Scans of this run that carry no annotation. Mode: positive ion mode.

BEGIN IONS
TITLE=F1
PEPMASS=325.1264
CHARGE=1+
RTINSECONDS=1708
105.0705 999
105.1210 76
116.0595 399
119.0541 131
121.0976 341
128.0622 514
143.0958 99
145.0937 643
145.1465 79
148.9520 527
149.0131 73
150.8075 68
154.0843 491
166.9397 141
176.0452 98
179.0751 185
179.8274 98
180.8597 709
181.0207 69
186.9231 133
194.9532 300
200.0568 89
202.9076 676
203.0842 140
207.0509 95
208.8563 121
231.0629 82
234.0979 186
END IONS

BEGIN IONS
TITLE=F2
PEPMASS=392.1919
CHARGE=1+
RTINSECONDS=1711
100.0488 999
100.1029 85
100.1343 112
105.0692 112
117.0625 132
121.0971 434
123.0638 238
125.0560 314
135.0053 86
136.0552 273
136.0923 85
137.0651 192
159.0566 338
196.1406 132
203.0505 277
203.8898 122
205.2581 302
207.0616 94
224.8503 93
225.8068 102
227.0659 467
231.0383 103
251.1221 101
254.8247 233
289.1151 332
306.3074 107
332.1666 112
375.3834 126
END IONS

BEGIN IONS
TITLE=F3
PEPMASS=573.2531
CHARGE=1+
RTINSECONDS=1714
111.0398 12
135.1018 43
209.0779 12
215.0755 10
253.1032 16
271.1130 73
272.1099 25
293.9088 14
315.1538 10
326.2327 8
343.1363 269
343.3585 9
344.1398 104
345.1400 22
388.1668 16
400.1096 10
413.1756 22
429.2069 10
430.2179 13
472.1508 15
485.1960 18
486.3658 13
501.2374 161
502.2283 56
502.4739 11
503.0963 9
503.2401 9
573.2549 999
END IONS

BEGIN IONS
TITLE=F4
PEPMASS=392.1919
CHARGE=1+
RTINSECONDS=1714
100.0471 999
100.1364 50
108.0460 67
111.0430 234
113.0497 155
114.9145 295
122.0683 168
125.0567 257
136.0564 217
165.0158 447
174.1223 149
179.0482 123
186.1396 326
193.1621 57
221.0765 214
227.0644 50
238.8417 361
251.0173 73
268.8230 79
271.8295 72
272.0707 157
278.9574 112
290.0471 149
292.0479 51
334.3810 50
364.4340 64
375.1919 53
376.8701 59
END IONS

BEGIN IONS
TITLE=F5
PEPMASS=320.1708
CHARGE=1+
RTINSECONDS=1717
100.0080 121
100.0476 999
105.1036 25
107.0865 127
122.9434 48
125.0555 34
128.9464 159
129.0429 71
134.9858 104
145.0746 91
154.9714 198
171.0773 46
172.9340 42
176.8843 105
184.8923 114
186.0209 59
186.0623 43
186.7785 30
200.9917 47
206.1158 30
209.0815 153
216.8570 76
220.9140 180
224.9560 25
242.8894 265
269.9515 46
281.9514 29
END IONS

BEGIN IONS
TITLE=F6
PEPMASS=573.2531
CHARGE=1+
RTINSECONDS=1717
110.9745 10
212.0533 15
215.0657 12
227.1197 12
253.1058 19
254.1031 16
271.1063 32
325.1366 10
343.1375 281
343.8122 7
344.1388 58
344.6733 7
345.2670 8
345.8926 20
350.0463 15
405.0160 18
413.1918 14
414.1767 15
423.7783 10
429.1985 22
457.1787 9
485.1966 24
501.2317 146
502.2428 25
503.3630 10
518.9117 8
569.3948 7
573.2554 999
END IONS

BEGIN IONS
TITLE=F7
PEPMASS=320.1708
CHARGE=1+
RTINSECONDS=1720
100.0529 717
101.0476 112
115.9543 373
119.0791 244
123.0852 144
125.0638 101
126.0620 80
128.9350 206
134.8913 647
140.9400 178
143.0841 357
148.9678 89
149.1045 274
150.8408 156
156.9541 999
169.0986 488
181.0921 102
200.8990 233
201.9194 231
202.9095 123
209.7829 134
212.1435 145
212.1676 134
220.9108 134
237.8162 67
248.7796 100
260.7679 78
318.2148 83
END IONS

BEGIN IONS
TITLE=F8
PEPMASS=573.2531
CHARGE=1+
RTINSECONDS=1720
111.0285 23
111.0554 11
141.0897 8
253.0967 13
271.1139 29
272.1131 12
291.1300 16
303.1312 7
336.2210 9
343.1364 335
344.1353 29
344.1688 19
348.7551 11
357.1715 8
365.1888 11
467.2335 8
477.2198 10
485.2221 11
501.2281 163
502.2374 14
513.2643 11
558.3388 14
573.2499 999
END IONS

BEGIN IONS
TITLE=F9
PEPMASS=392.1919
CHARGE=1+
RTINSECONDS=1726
100.0457 999
100.1017 37
101.0437 193
108.0806 166
111.0784 100
115.0638 118
116.1384 43
127.0700 279
136.9308 59
137.0255 249
151.0412 155
163.0372 119
167.0111 157
189.0258 80
190.0821 87
190.8204 82
198.8526 77
207.0844 86
211.0620 63
232.9072 41
237.1109 145
245.8742 218
248.0589 36
268.7193 37
268.7434 32
292.9904 51
318.1171 73
356.3175 38
END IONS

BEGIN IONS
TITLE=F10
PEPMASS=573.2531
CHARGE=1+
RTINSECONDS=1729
121.0982 14
133.0841 14
149.0517 18
187.0730 16
219.9458 11
229.0204 27
245.0946 9
253.1019 11
254.0997 28
269.0473 16
279.1767 16
325.9302 18
326.1284 23
340.0234 12
343.1393 415
344.1437 25
381.7760 16
413.1790 22
485.2126 13
486.1981 29
496.4916 12
501.2310 317
502.2230 55
503.7412 16
556.3154 20
573.2539 999
END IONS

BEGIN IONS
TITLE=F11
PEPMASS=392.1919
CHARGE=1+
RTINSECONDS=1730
100.0468 999
100.9143 50
109.0246 238
123.0524 62
125.0647 270
126.0594 123
136.0626 458
136.1425 55
136.9880 58
137.1433 87
140.9141 238
145.0194 51
167.0506 49
194.9323 55
200.0462 549
200.0868 259
222.1632 50
226.9782 49
229.8699 252
232.8633 56
237.0868 58
242.9016 92
251.0312 267
251.0778 74
272.0616 111
272.8854 67
275.9137 100
357.2887 73
END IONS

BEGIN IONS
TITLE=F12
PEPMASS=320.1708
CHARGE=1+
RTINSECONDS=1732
100.0475 999
100.0933 66
100.8563 73
103.9508 23
105.0686 31
114.9435 204
115.0801 59
119.0453 103
119.0847 35
125.0646 282
128.9450 277
136.0808 227
145.0993 152
156.8824 54
161.0913 29
162.0650 58
162.1297 27
169.0935 62
184.9256 21
186.8886 42
189.1079 54
198.9651 23
199.9281 46
204.0848 38
258.1013 43
264.7778 50
298.2308 51
308.3031 24
END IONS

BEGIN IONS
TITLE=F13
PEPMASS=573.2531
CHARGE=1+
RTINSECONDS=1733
127.0408 9
178.9655 20
197.0667 16
209.0743 12
217.0654 13
253.1071 57
254.1063 36
271.1167 72
272.1260 20
289.1220 20
293.1118 12
319.1131 13
325.1266 9
332.7710 14
342.1749 9
343.1375 303
343.2769 10
344.1403 103
345.0723 8
350.7040 8
364.7299 9
390.1438 14
485.2139 30
499.1976 10
501.2379 202
502.2329 33
503.2333 13
573.2532 999
END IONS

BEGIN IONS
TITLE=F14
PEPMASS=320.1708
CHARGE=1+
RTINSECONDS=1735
100.0461 999
101.9180 38
111.0814 260
111.8898 41
121.0007 202
122.9481 228
123.0757 66
125.0576 533
125.0817 266
125.9437 36
140.0720 166
142.9317 39
146.9440 255
155.0713 44
159.0828 46
166.0116 103
171.0644 204
186.8953 353
202.8987 242
220.9150 254
224.8229 56
286.9641 51
306.0854 114
306.6861 95
308.2321 38
END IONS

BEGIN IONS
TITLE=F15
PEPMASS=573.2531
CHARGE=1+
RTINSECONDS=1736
101.0453 26
118.0587 25
121.0210 15
193.1069 15
199.9412 25
229.0814 10
253.1009 36
257.0268 11
271.1154 66
273.1269 8
290.1069 10
291.1877 14
343.1366 195
343.3298 17
344.1368 29
345.1601 17
411.1609 21
412.6704 8
413.1655 12
470.1664 10
485.1926 28
501.2310 161
502.2328 37
503.2151 23
513.2170 7
517.1587 8
531.1284 8
573.2535 999
END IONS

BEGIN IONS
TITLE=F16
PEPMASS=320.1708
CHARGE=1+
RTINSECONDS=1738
100.0466 999
100.1076 28
100.1358 47
100.9958 43
101.0516 114
101.0863 26
102.9958 26
119.0674 55
125.0578 77
128.8803 55
153.0249 27
159.0494 95
175.1568 72
185.1411 99
197.8530 81
204.1257 34
217.7822 35
245.1261 73
271.3185 26
277.0781 152
286.7411 30
END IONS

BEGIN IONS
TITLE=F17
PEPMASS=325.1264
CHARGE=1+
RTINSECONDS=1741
109.0610 565
120.0858 85
120.1309 67
122.0276 68
127.9399 57
128.8668 284
136.0636 165
137.9383 999
140.9098 335
141.8901 392
143.9072 277
158.9123 113
171.9255 127
178.0721 121
188.0170 58
202.9147 498
206.0313 614
221.8373 81
227.8738 69
288.9364 58
293.1518 182
294.2339 57
316.6612 66
END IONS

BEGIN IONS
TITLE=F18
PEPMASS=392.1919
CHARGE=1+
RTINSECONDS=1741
107.0478 104
124.9868 189
129.0188 88
136.9284 63
151.0365 57
154.0292 148
161.0719 43
163.0357 40
169.0510 175
180.0395 66
181.9117 77
183.0822 46
188.0015 46
197.0930 86
216.8974 43
222.0947 36
250.1190 84
254.8416 115
258.8594 112
263.0956 92
274.8484 103
274.9596 35
293.8352 48
303.0932 33
350.6756 999
350.8052 88
350.8941 126
350.9446 57
END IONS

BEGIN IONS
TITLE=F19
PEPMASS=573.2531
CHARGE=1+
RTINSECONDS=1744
109.0297 16
210.0738 20
223.0640 14
245.0938 14
251.0796 13
271.1161 22
311.0842 9
325.1258 12
326.1257 20
343.1351 400
344.0468 15
344.1413 64
344.2097 9
402.8222 9
457.1956 19
458.2100 12
459.1564 16
485.2067 12
501.2357 121
502.2369 36
504.5096 9
573.2522 999
END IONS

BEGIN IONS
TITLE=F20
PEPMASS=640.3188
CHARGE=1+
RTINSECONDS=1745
100.0116 126
100.0480 999
100.9762 50
101.0433 248
114.0704 101
119.0365 181
133.0668 181
136.0582 132
137.0548 124
140.0676 90
161.0904 83
185.1250 47
195.0849 49
199.1342 142
295.1137 79
304.2803 46
348.8067 161
348.8607 64
420.7538 78
429.1232 68
461.0982 95
464.1273 52
549.4870 52
574.2493 215
585.2558 242
601.1215 83
619.1112 75
630.4595 70
END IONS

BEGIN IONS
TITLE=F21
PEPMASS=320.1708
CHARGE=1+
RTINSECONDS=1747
100.0455 999
101.0601 120
101.1163 30
108.9292 26
112.9650 326
113.0181 31
120.0848 138
125.0576 321
125.9534 30
130.0595 26
141.9160 54
160.9552 32
164.8972 26
171.1046 440
171.1658 56
171.2200 27
188.9879 36
189.1330 31
200.9276 240
202.9088 68
211.0882 51
216.9323 30
260.9390 36
END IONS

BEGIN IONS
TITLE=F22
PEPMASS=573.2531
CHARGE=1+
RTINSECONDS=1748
150.0612 15
152.0790 18
225.0861 14
231.0572 8
253.1166 9
271.1154 85
289.1198 14
292.2013 14
300.3537 11
301.1057 14
313.8069 7
319.0364 17
326.1398 7
343.1385 329
344.1375 51
345.1423 11
347.1818 18
348.1086 8
363.7839 25
423.9873 8
485.2003 47
501.2259 101
501.6888 13
502.2336 41
517.2255 27
527.1399 8
529.2195 14
573.2509 999
END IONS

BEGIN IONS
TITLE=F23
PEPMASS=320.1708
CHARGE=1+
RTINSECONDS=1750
100.0485 999
100.1113 45
100.8982 73
101.0512 65
113.0994 85
125.0645 260
125.8318 26
130.8777 49
134.9220 52
149.0602 147
154.9040 87
157.0147 46
160.9160 45
161.1113 49
163.0719 45
172.1171 171
177.0964 105
198.0049 27
198.9040 171
202.9082 400
203.0867 31
221.0775 35
232.8731 64
233.7748 28
237.7544 26
240.8495 117
258.2757 53
261.0361 30
END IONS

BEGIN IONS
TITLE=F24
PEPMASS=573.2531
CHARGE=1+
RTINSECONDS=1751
133.0827 25
134.0867 58
134.1465 10
187.1315 32
253.1095 26
270.1890 19
271.1133 29
272.1211 30
289.1280 45
294.1279 10
313.0945 21
325.1225 14
332.1731 11
343.1393 385
344.1381 72
345.0352 15
345.9018 11
357.1505 14
360.0880 11
485.1947 67
486.2057 21
501.2343 146
501.4052 16
502.2463 58
503.2419 11
517.1944 13
555.2618 10
573.2551 999
END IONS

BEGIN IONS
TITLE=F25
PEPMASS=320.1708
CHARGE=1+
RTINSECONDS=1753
100.0475 999
101.0438 187
102.0551 188
107.0516 480
107.0761 341
108.0612 261
112.1067 72
121.1080 145
125.0558 909
131.0864 641
144.9089 115
144.9359 83
146.0516 256
146.0891 93
147.0812 114
158.9461 72
171.0618 145
173.0997 85
176.8975 124
183.9033 83
184.9057 579
191.9048 74
202.9122 287
254.9400 83
278.7804 83
292.1757 104
300.1836 74
318.3443 62
END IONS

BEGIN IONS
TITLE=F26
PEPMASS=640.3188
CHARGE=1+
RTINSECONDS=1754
100.0489 999
105.0182 95
117.0947 34
136.0658 109
143.0819 28
161.0823 62
171.0639 34
175.1069 34
176.0710 57
197.1244 54
211.1285 39
295.1289 70
306.3647 205
316.0669 103
326.1149 90
340.1996 34
383.0922 24
412.2185 106
436.8321 103
447.6567 32
459.0457 52
460.8106 27
474.5064 25
510.7975 49
513.9475 27
545.1343 49
564.2262 36
573.2599 70
END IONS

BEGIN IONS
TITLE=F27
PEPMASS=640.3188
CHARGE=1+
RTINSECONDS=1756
100.0494 999
100.1215 40
101.0412 260
117.0541 106
133.0445 64
133.0833 89
136.0645 197
143.0709 186
155.0798 52
193.0320 107
197.0431 54
249.0735 43
282.1780 154
325.1104 49
327.1164 85
355.1909 66
359.6628 30
414.8193 41
503.4384 44
523.7842 33
525.5598 54
541.0645 48
553.2043 37
563.3781 39
573.2502 136
574.2529 103
583.2175 31
625.3133 51
END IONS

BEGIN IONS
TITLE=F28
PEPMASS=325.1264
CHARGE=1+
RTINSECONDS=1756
108.9005 437
111.0309 245
111.0847 84
123.0027 53
134.9891 999
135.0402 75
150.1257 298
150.1583 95
154.8692 273
170.8706 139
189.0769 95
195.1803 126
195.2081 101
202.9049 750
203.0067 53
224.1230 95
224.1410 105
224.9048 295
231.9891 54
240.8919 85
255.9392 68
269.8604 56
279.2204 53
291.7551 64
313.1819 138
END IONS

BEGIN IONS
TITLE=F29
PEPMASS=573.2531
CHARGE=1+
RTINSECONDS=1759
100.0432 19
124.0498 43
133.0886 10
186.1314 11
199.1287 15
211.0585 13
233.0434 16
243.1187 13
271.1154 85
275.0697 17
342.9912 21
343.1353 411
343.3426 17
344.1506 52
344.2435 11
345.1387 22
403.0887 15
438.1615 13
457.1997 12
485.1981 63
501.2312 294
502.2242 46
502.6739 12
502.9628 10
503.2453 10
556.0197 12
568.8323 11
573.2520 999
END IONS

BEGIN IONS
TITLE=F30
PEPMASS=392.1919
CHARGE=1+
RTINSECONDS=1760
100.0466 999
105.0675 91
106.0277 395
107.0151 283
111.9818 240
112.0939 68
119.0061 298
123.0170 121
134.0914 132
156.8913 145
165.0206 249
166.1687 118
175.0386 148
186.9021 91
191.0521 115
191.9427 188
203.0757 161
206.1149 116
214.8564 398
214.9078 92
230.8816 78
232.8711 354
247.0867 91
249.2774 58
250.9196 79
282.8674 190
318.2726 66
334.2876 91
END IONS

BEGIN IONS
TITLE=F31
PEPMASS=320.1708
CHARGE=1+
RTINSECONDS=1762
100.0457 999
100.0900 77
100.8729 42
101.0449 254
103.0519 160
103.0936 180
105.0740 81
111.9453 67
111.9768 46
115.0548 194
118.0830 77
121.0582 70
121.0845 42
125.0611 67
130.8896 67
145.1008 201
146.8963 97
152.9411 125
152.9692 54
157.0927 165
159.0329 41
168.9649 183
184.1083 317
184.1617 70
202.9014 68
217.1498 50
217.1729 46
231.1080 123
END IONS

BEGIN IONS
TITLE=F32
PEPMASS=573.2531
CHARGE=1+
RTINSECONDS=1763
115.0341 25
121.0225 13
182.0538 24
182.0860 22
253.1090 38
271.1167 52
289.1287 11
300.8471 12
325.1278 50
343.1369 415
343.8080 12
344.4137 13
345.1384 37
346.8228 19
382.1419 20
383.1815 12
389.8174 29
485.2104 28
486.2044 16
501.2302 138
501.7483 12
573.2506 999
END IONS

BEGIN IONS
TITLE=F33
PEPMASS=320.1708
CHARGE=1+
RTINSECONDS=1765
100.0463 999
100.1173 36
103.9564 22
109.0312 306
109.1137 34
122.9715 112
125.0538 80
126.0669 81
126.0948 29
140.9181 47
147.0742 130
149.0866 29
151.0957 23
184.8935 107
202.9075 182
223.1052 22
229.0441 22
256.8181 30
270.1530 157
270.1944 37
278.0949 80
END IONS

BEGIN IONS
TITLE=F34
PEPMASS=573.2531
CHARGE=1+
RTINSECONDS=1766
165.0501 8
169.0841 24
171.1132 13
171.1345 8
173.1096 15
211.0837 16
253.1021 18
254.1260 9
271.1134 19
273.1163 20
290.1305 11
324.7407 17
325.1196 9
325.6915 9
328.1836 8
343.1345 295
343.2555 14
344.1458 31
345.1476 14
418.1675 11
443.0428 9
459.1284 9
501.2342 76
501.5516 9
502.2319 34
503.2198 11
517.2141 19
573.2524 999
END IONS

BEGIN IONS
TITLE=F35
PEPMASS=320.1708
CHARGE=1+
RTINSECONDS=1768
100.0485 999
100.8761 71
101.0487 102
106.9790 53
107.0130 48
113.9747 132
115.0509 265
125.0608 301
128.8718 119
140.9713 82
156.9648 298
160.0697 43
164.0679 68
164.1027 33
168.8999 218
202.9152 64
203.0993 67
203.1625 44
217.1557 113
219.0625 174
219.1091 67
220.8198 33
228.2344 194
231.0713 82
277.2935 33
END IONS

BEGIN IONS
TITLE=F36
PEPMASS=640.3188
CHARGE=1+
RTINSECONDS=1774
100.0482 999
101.0476 353
125.0582 332
127.0491 126
131.0706 114
136.0671 137
141.0549 128
168.0819 66
181.0987 185
201.0896 111
216.1261 99
243.1063 68
289.1115 94
315.1290 53
328.1311 74
332.1028 54
340.8582 37
354.4180 43
355.1899 136
375.1412 53
525.1648 47
535.2903 62
537.1538 39
549.1270 39
573.2460 159
573.3281 46
581.2854 100
583.3405 143
END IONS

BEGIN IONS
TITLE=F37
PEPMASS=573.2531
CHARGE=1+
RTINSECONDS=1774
136.0639 11
214.9153 7
219.0981 13
225.0566 9
253.1000 15
271.1161 33
277.1099 10
289.1282 32
319.1624 11
326.1251 15
341.1501 15
343.1381 341
343.2510 8
343.7396 11
344.1398 41
345.1511 35
404.1625 8
419.7801 10
429.2075 21
457.1921 8
460.1497 16
486.2144 10
501.2302 129
502.2340 33
503.9127 17
517.2379 12
571.1793 19
573.2517 999
END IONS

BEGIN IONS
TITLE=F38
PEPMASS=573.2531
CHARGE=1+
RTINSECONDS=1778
100.0452 27
117.0551 31
134.0880 19
153.0930 20
182.0897 17
185.1156 14
233.8516 23
237.0469 18
243.9846 16
253.1003 34
271.1108 42
325.1199 28
327.1251 20
335.1155 14
343.1364 447
343.4138 10
343.9940 24
344.1425 139
413.9930 13
419.8361 11
458.2369 10
501.2240 212
502.0764 16
502.1571 17
502.2493 63
503.2191 19
529.2095 11
573.2530 999
END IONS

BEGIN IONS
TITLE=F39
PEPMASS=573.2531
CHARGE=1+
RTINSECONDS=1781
109.0273 10
253.0266 13
253.1055 10
270.2908 19
271.1160 24
288.1084 14
309.1099 20
325.1387 12
328.0037 20
329.1043 13
343.1362 415
343.2316 9
344.1437 66
345.1390 10
346.0748 9
346.7805 9
383.0777 9
408.1843 9
414.1847 17
458.2167 24
476.2191 20
485.2085 18
501.2292 221
502.0334 13
502.2327 50
503.2271 26
573.2543 999
END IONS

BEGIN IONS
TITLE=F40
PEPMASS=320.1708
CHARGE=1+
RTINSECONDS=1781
100.0494 999
100.1315 47
101.0393 196
105.0238 64
105.0664 213
107.0843 130
111.0452 52
118.9391 36
125.0560 339
128.9061 109
133.0987 66
140.9067 58
141.0699 116
142.8770 209
158.1094 48
193.2470 41
196.9765 36
202.9084 209
205.0223 189
208.2441 26
228.1565 27
228.2305 87
229.0918 158
229.2630 39
236.8557 66
266.1384 31
272.0044 36
272.1678 27
END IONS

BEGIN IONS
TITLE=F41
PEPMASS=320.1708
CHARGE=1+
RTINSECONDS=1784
100.0453 999
100.9905 303
101.0495 150
101.8557 148
125.1645 69
129.9707 266
136.9371 69
139.8266 94
145.0250 223
145.0628 161
148.9120 78
148.9361 57
156.9460 283
157.0297 62
157.9227 52
172.0628 120
172.8747 166
173.0237 139
173.0721 203
183.0801 294
183.1275 52
202.9047 172
202.9391 140
211.0312 139
216.8645 52
232.9166 104
235.0882 109
END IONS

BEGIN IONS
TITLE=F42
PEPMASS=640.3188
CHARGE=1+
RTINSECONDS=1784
100.0471 999
101.0493 94
101.1271 36
102.0563 30
129.1081 37
136.0592 162
154.0497 43
155.1064 45
181.1501 87
183.0594 41
219.0525 32
224.0873 27
227.0982 101
249.0915 37
253.0819 39
269.1082 34
271.1252 30
301.0698 98
308.0706 77
312.0510 68
318.0290 38
325.1314 57
424.1595 34
428.0235 43
573.2540 135
574.4944 36
586.1685 40
635.3920 29
END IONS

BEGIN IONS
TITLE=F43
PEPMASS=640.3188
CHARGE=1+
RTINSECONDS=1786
100.0491 999
100.1226 40
101.0515 72
117.0550 46
129.1013 85
136.0616 138
161.0677 26
169.0871 58
171.0629 127
208.0960 28
217.0989 47
237.0957 88
247.1456 27
251.1201 40
270.2654 28
274.0978 25
295.1283 36
343.1374 56
382.8492 23
428.0158 26
456.5278 29
498.0529 98
542.1085 130
563.3849 55
573.2524 117
590.2073 49
605.5496 21
608.2285 80
END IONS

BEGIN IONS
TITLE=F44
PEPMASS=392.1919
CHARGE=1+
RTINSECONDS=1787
100.0465 999
101.0585 189
105.0604 94
107.0857 350
107.1213 92
115.0056 288
115.0561 44
136.0667 81
145.1025 184
149.0936 270
150.0597 143
159.1136 81
159.1787 36
179.1010 55
192.8530 201
192.9016 45
205.9017 176
223.1180 42
246.0275 36
248.2526 42
252.8375 67
255.1361 334
256.9919 35
274.8254 110
280.8815 183
308.2629 35
340.0174 57
358.1790 63
END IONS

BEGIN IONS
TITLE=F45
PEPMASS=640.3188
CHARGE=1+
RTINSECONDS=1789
100.0483 999
100.1185 41
101.0463 176
101.1105 21
102.9058 25
117.0545 50
125.0229 54
133.0848 53
136.0589 112
137.0646 56
143.0638 133
187.0921 29
226.1297 24
239.9777 27
293.0872 44
296.1632 35
325.1261 93
329.1705 22
340.9590 64
348.7862 34
359.1634 46
420.1762 51
446.1667 44
540.5849 21
573.2410 45
574.2328 21
END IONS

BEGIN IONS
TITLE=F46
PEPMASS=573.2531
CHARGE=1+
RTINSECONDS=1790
131.0788 32
133.0873 9
140.1169 19
167.0289 22
253.1092 22
271.1133 37
325.1225 10
341.1149 22
343.1379 218
343.9802 9
344.0107 7
344.1415 73
344.8921 9
345.2636 11
359.1555 9
387.1597 9
406.1817 7
413.1961 13
485.1974 20
486.1987 21
501.2298 153
502.2272 61
502.8088 7
504.3412 8
531.1390 10
557.3280 7
568.4838 10
573.2562 999
END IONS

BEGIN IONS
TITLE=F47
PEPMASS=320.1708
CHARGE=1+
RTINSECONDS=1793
100.0480 999
101.0496 299
105.0688 302
109.9123 57
112.1462 46
119.0784 141
125.0575 574
149.0305 29
158.0204 375
160.8979 75
188.9013 77
188.9223 59
189.8309 27
190.7901 30
202.9178 40
213.8656 49
251.1797 34
298.2176 48
317.1405 30
END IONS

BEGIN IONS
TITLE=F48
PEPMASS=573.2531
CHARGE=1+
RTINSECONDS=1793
137.0643 18
169.0974 14
211.1246 16
217.1107 33
253.0970 39
271.0474 11
271.1163 116
272.1169 9
274.0693 19
285.1382 34
287.1124 10
289.1315 23
300.8925 10
325.1322 11
343.1349 412
344.1473 20
344.1851 8
365.1709 10
457.1912 15
485.1956 29
489.7263 9
501.2339 186
502.2371 27
502.6548 13
503.2395 29
518.1367 31
573.2534 999
END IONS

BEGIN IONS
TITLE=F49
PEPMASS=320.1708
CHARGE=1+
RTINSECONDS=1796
100.0486 999
100.1057 42
105.0696 68
117.0018 61
117.8721 28
125.0574 121
132.9211 55
136.9149 80
144.8466 58
144.9163 42
147.0745 33
152.0618 107
159.0626 165
160.9014 74
161.0392 81
162.0819 94
177.9641 145
183.9338 23
202.9142 23
205.0722 80
231.1271 68
253.0108 195
286.1436 34
END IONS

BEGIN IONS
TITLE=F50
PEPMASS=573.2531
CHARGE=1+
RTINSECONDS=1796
100.0497 12
122.0342 21
130.0648 18
158.0842 14
193.0824 18
210.0921 15
220.1210 9
261.0795 24
271.1124 39
272.1049 11
279.0640 11
341.1628 11
343.1367 323
344.1373 133
345.1385 13
349.8463 9
351.1171 24
355.1374 9
381.1718 11
383.8465 16
430.2307 9
459.2035 22
485.2007 12
501.2309 206
502.2368 36
503.2247 10
517.2609 17
573.2528 999
END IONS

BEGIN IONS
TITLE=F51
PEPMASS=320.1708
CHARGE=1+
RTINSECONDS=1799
100.0475 351
100.1328 61
101.0523 223
115.0726 78
123.8698 124
126.9383 60
137.1790 51
140.9633 170
146.9366 621
156.9819 51
159.0471 85
161.0330 327
163.0341 86
172.9503 618
176.9503 441
185.0284 86
202.9046 999
211.1826 48
216.9847 371
226.8747 51
247.7298 46
250.1231 181
END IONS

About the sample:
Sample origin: Homo sapiens
Instrument: 6530 QTOF
Sample: time: 4 h
Dataset: sildenafil human invitro metabolites as time
